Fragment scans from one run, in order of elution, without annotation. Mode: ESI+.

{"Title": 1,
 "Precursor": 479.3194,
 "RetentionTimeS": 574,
 "peaks": [[479.321, 999], [98.984, 259], [311.143, 99], [435.348, 64], [316.203, 58], [431.378, 55], [417.295, 53], [228.225, 52], [201.989, 50], [207.126, 49], [419.003, 47], [282.283, 42], [124.932, 41], [267.158, 41]]}

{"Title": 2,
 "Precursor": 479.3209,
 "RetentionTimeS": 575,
 "peaks": [[479.321, 999], [98.984, 441], [124.935, 225], [311.129, 108], [267.171, 87], [253.053, 78], [227.202, 76], [337.233, 71], [477.489, 71], [256.261, 69], [322.282, 67], [116.988, 65], [450.199, 65], [168.038, 63]]}

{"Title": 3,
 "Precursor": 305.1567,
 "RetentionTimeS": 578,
 "peaks": [[305.156, 999], [259.063, 80], [113.063, 67], [190.028, 52], [223.015, 41], [244.108, 35], [212.241, 34], [303.142, 30]]}

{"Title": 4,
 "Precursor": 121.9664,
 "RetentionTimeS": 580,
 "peaks": [[121.965, 999], [82.067, 367]]}

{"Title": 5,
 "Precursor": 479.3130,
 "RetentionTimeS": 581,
 "peaks": [[98.983, 999], [124.935, 445], [267.170, 421], [477.316, 328], [116.990, 289], [476.414, 265], [311.136, 242], [312.039, 211], [276.029, 203], [309.088, 203], [441.133, 187], [87.101, 172], [239.149, 172], [240.968, 164]]}

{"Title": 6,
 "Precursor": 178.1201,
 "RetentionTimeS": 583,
 "peaks": [[178.122, 999], [119.045, 287], [139.085, 83], [150.073, 80], [91.050, 77], [161.079, 52], [169.946, 50]]}

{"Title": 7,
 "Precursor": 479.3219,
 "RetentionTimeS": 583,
 "peaks": [[479.323, 999], [98.983, 245], [311.132, 100], [124.937, 80], [309.087, 67], [476.286, 67], [477.268, 63], [133.085, 61], [138.065, 57], [80.947, 50], [476.399, 48], [170.025, 46], [307.298, 43], [254.986, 41]]}

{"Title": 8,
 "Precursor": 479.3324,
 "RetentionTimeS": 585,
 "peaks": [[479.327, 999], [98.985, 209], [311.138, 133], [151.153, 65], [187.011, 65], [397.329, 60], [392.838, 55], [361.153, 52], [124.940, 49], [167.065, 47], [206.124, 47], [333.138, 45], [393.207, 44], [403.360, 44]]}

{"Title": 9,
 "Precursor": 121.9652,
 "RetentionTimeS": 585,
 "peaks": [[122.069, 999], [121.963, 810]]}

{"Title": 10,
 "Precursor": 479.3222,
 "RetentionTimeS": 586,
 "peaks": [[479.322, 999], [277.216, 79], [190.022, 75], [124.937, 72], [268.177, 68], [431.331, 58], [142.898, 56], [133.101, 54], [353.245, 52], [139.076, 50], [309.180, 48], [426.034, 46], [396.980, 44], [267.163, 42]]}

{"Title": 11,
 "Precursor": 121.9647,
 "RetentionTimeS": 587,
 "peaks": [[121.965, 999], [83.073, 314], [82.068, 206], [95.060, 149]]}

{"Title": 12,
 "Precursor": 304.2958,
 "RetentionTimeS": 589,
 "peaks": [[304.299, 999], [91.052, 357], [168.041, 322], [302.313, 180], [87.976, 122], [258.004, 114], [212.232, 85], [126.090, 66], [191.015, 58], [104.008, 55], [146.912, 53], [167.067, 53], [189.972, 45]]}

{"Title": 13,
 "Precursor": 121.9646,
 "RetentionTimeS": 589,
 "peaks": [[121.965, 999], [93.387, 63]]}

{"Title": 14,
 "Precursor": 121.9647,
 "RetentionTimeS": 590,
 "peaks": [[121.964, 999], [105.069, 167]]}

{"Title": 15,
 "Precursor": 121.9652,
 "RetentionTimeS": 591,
 "peaks": [[121.965, 999], [108.067, 92]]}

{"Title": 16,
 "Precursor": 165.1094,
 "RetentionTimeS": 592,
 "peaks": [[124.087, 999], [83.058, 445], [148.086, 108], [125.069, 92], [84.043, 69], [149.088, 46], [123.087, 37]]}

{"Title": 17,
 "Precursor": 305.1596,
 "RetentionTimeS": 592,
 "peaks": [[305.157, 999], [212.238, 194], [91.054, 97], [190.024, 57], [169.006, 51], [303.139, 44], [151.081, 38], [151.008, 37], [170.034, 34], [286.177, 32], [167.045, 30], [201.123, 29], [258.175, 29], [231.103, 27]]}

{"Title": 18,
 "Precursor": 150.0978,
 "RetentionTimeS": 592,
 "peaks": [[150.101, 999], [133.074, 179], [79.055, 104], [95.061, 94], [118.044, 82], [110.081, 79], [123.050, 79], [82.946, 60], [80.946, 57]]}

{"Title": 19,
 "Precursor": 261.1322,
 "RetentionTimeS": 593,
 "peaks": [[261.128, 999], [90.974, 88], [190.126, 53], [215.078, 50], [215.155, 47], [184.963, 37], [118.062, 35], [135.065, 34], [160.080, 31], [174.068, 31], [192.847, 26]]}

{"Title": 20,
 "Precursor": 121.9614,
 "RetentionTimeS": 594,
 "peaks": [[83.059, 999], [109.032, 841], [82.064, 605]]}

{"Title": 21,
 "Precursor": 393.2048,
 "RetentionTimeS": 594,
 "peaks": [[393.210, 999], [226.947, 82], [326.979, 64], [391.157, 58], [90.979, 54], [391.245, 51], [101.070, 49], [156.031, 45], [391.321, 41], [222.976, 39], [368.203, 39], [391.191, 39], [182.891, 37], [254.039, 37]]}

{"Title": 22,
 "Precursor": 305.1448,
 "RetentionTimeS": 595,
 "peaks": [[212.236, 999], [303.136, 508], [91.058, 474], [151.008, 465], [168.042, 465], [190.019, 413], [276.155, 413], [80.945, 396], [155.962, 379], [121.072, 241], [158.091, 241], [259.011, 241], [168.020, 215], [280.996, 215]]}

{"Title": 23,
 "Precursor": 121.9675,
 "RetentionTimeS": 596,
 "peaks": [[82.047, 999], [81.044, 856]]}

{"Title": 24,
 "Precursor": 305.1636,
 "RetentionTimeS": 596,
 "peaks": [[91.053, 999], [170.031, 939], [169.035, 787], [213.244, 711], [303.138, 651], [104.008, 545], [212.231, 378], [287.154, 333], [234.130, 318], [80.946, 303], [259.000, 288], [241.108, 272], [281.047, 257]]}

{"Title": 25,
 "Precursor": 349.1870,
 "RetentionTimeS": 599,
 "peaks": [[349.184, 999], [347.176, 110], [194.135, 72], [115.965, 56], [331.034, 56], [161.081, 46], [251.912, 44], [279.078, 44], [222.977, 40], [190.899, 36], [331.158, 34], [301.995, 32], [347.131, 32]]}

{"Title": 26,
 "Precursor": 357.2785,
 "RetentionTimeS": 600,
 "peaks": [[357.281, 999], [355.278, 146], [355.253, 90], [355.147, 65], [80.948, 64], [275.204, 62], [109.100, 60], [135.113, 58], [195.136, 58], [105.069, 54], [147.115, 39], [133.100, 38], [355.037, 37], [216.917, 36]]}

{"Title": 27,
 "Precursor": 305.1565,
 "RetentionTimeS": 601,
 "peaks": [[305.157, 999], [303.141, 100], [190.020, 97], [170.027, 85], [212.240, 81], [91.056, 64], [232.035, 42], [168.035, 36], [173.055, 36], [136.086, 34], [152.006, 32]]}

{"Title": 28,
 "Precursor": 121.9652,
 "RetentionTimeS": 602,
 "peaks": [[121.967, 999], [84.054, 77], [103.957, 57]]}

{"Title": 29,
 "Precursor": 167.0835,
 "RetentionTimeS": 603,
 "peaks": [[124.086, 999], [125.083, 190], [105.888, 55], [139.085, 43], [149.085, 39], [83.059, 35], [84.045, 35], [85.038, 30], [149.066, 30]]}

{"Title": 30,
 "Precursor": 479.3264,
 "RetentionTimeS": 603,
 "peaks": [[479.322, 999], [311.134, 139], [98.985, 98], [345.198, 39], [431.343, 39], [267.181, 36], [100.098, 35], [311.013, 35], [226.963, 34], [344.228, 32], [111.086, 28], [176.118, 28], [235.964, 28], [117.071, 27]]}

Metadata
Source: Homo sapiens
MS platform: maXis
Study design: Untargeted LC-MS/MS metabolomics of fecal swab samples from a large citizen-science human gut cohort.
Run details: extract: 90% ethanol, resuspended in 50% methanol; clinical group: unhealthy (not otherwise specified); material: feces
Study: AmericanGut3K dataset
Repository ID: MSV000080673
